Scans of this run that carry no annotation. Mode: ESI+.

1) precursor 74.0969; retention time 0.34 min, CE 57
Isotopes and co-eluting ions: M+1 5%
    74.0970,999
    71.7619,23

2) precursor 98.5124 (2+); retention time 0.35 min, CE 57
    150.7354,54
    131.9749,63
    113.9638,203
    108.9586,72
    102.4627,49
    96.0104,57
    90.9481,208
    87.0044,208
    72.9377,760
    71.7932,50
    61.6572,52
    57.9353,172
    56.9428,999
    55.9350,320

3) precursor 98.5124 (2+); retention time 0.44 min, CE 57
    158.6132,63
    134.7807,70
    113.9637,114
    108.9593,78
    90.9481,309
    87.0042,155
    81.9406,62
    73.9378,80
    72.9377,941
    71.0496,75
    70.0657,103
    70.0419,58
    57.9433,82
    57.9354,87
    57.0453,71
    56.9429,999
    55.9349,294
    52.9577,61

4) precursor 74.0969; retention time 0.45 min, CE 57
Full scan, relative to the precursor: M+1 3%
    74.0969,999
    56.0501,13

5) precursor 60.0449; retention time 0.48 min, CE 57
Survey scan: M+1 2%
    60.0813,14
    60.0449,999

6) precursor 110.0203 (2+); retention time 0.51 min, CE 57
    131.9745,97
    113.9641,227
    112.0395,172
    96.0097,112
    92.0502,82
    90.9480,75
    87.0045,547
    82.0656,999
    80.0500,198
    75.8124,60
    72.9376,85
    67.0422,728
    65.0390,263
    55.0548,116

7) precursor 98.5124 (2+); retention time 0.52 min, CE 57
    181.9506,79
    131.9747,167
    113.9643,146
    112.9472,73
    108.9587,75
    90.9480,440
    87.0045,216
    72.9376,999
    70.0658,304
    68.4532,71
    57.9354,187
    56.9428,989
    55.9350,374
    55.0548,129
    54.8229,72

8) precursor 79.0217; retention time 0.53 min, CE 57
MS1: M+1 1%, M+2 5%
    79.0217,999
    63.9983,957
    62.9905,37
    62.0190,73
    61.0112,229

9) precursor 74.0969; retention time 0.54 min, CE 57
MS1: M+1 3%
    74.0970,999
    57.0705,14
    56.0501,12

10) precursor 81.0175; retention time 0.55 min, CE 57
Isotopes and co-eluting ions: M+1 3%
    81.0175,928
    65.9941,999
    64.9863,35
    64.0148,72
    63.0070,237

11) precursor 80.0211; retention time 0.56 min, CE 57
    80.0250,999
    80.0211,236
    65.0016,554
    64.9977,465
    63.9983,679
    63.0224,86
    63.0185,33
    62.9905,24
    62.0146,278
    62.0106,100

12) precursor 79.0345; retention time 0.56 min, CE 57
    63.9983,999
    62.9905,40
    62.0191,70
    61.0112,238

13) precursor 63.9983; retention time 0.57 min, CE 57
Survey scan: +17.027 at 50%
    63.9983,999
    59.9670,99
    50.4784,13

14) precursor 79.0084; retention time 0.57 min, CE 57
    63.9983,999
    62.9906,36
    62.0191,76
    61.0113,229

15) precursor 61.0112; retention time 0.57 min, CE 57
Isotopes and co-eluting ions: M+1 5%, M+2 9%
    61.0112,999
    58.9955,9

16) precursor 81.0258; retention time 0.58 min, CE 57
    65.9941,999
    64.9863,41
    64.0149,76
    63.0070,238

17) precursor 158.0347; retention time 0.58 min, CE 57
    141.0011,20
    140.0532,42
    95.0495,29
    80.0252,679
    80.0209,198
    79.0217,999
    65.0018,72
    64.9978,66
    63.9983,313
    62.0145,28
    61.0112,58

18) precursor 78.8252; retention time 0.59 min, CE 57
    63.9983,999
    62.9905,39
    62.0191,70
    61.0112,230

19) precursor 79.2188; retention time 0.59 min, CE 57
    63.9983,999
    62.9905,39
    62.0190,75
    61.0112,231

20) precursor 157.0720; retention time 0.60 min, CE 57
    79.0217,999
    63.9983,207
    61.0112,55

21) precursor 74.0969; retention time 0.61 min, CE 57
    74.0970,999
    57.0706,7
    56.0500,7

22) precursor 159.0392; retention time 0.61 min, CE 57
    81.0175,990
    80.0255,20
    79.0217,999
    65.9941,235
    63.9983,209
    63.0070,46
    61.0113,55

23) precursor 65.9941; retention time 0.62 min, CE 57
    65.9940,999
    63.8176,47
    61.3586,54
    56.2561,58

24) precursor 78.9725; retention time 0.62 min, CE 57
    63.9983,999
    62.9905,38
    62.0191,71
    61.0112,224

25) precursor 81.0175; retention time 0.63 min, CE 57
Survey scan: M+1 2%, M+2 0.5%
    81.0175,871
    65.9941,999
    64.9863,41
    64.0149,78
    63.0070,228

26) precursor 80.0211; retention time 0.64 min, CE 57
    80.0210,390
    65.0017,855
    64.9977,667
    63.9983,999
    63.0224,119
    63.0184,46
    62.9905,44
    62.0146,418
    62.0106,154

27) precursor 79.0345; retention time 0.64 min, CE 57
    63.9983,999
    62.9905,41
    62.0191,67
    61.0112,231

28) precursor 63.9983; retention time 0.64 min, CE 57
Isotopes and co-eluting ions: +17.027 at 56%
    63.9983,999
    59.9670,61

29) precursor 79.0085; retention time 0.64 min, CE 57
    63.9983,999
    62.9905,37
    62.0191,75
    61.0112,227

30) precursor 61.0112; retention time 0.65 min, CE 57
    61.0112,999
    54.5257,13

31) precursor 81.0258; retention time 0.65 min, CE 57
    65.9941,999
    64.9863,34
    64.0149,76
    63.0070,235

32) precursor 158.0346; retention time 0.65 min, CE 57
    141.0006,30
    140.0529,39
    112.1124,27
    98.0969,26
    95.0495,72
    80.0253,626
    80.0209,144
    79.0217,999
    65.0018,73
    64.9978,44
    63.9983,305
    62.0147,34
    61.0113,61

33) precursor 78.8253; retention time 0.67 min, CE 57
    63.9983,999
    62.9905,38
    62.0191,69
    61.0113,217

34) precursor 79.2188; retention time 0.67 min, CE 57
    63.9983,999
    62.9905,41
    62.0191,71
    61.0113,235

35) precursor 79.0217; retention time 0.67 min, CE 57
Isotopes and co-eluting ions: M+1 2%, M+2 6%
    79.0218,862
    63.9984,999
    62.9906,40
    62.0191,70
    61.0113,228

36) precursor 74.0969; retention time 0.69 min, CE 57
    74.0970,999
    57.0705,12
    57.0339,6
    56.0500,10

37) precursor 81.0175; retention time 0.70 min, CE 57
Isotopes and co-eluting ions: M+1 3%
    81.0175,917
    65.9941,999
    64.9862,38
    64.0149,77
    63.0070,231

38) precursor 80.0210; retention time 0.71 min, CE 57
    80.0209,400
    65.0017,843
    64.9977,639
    63.9983,999
    63.0224,143
    63.0184,52
    62.9905,36
    62.0146,409
    62.0106,160

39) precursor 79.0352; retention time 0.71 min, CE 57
    63.9983,999
    62.9905,39
    62.0190,71
    61.0112,227

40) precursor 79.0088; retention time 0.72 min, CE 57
    63.9983,999
    62.9905,40
    62.0191,71
    61.0112,232

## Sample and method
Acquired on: Thermo Q Exactive HF hybrid Orbitrap
Run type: pooled QC
Sample: sample source: bacterial growth media; chromatography: HILIC; ACQUITY UPLC BEH Amide (150 x 2.1mm,1.7um); material: Media; factor: Pool
Title: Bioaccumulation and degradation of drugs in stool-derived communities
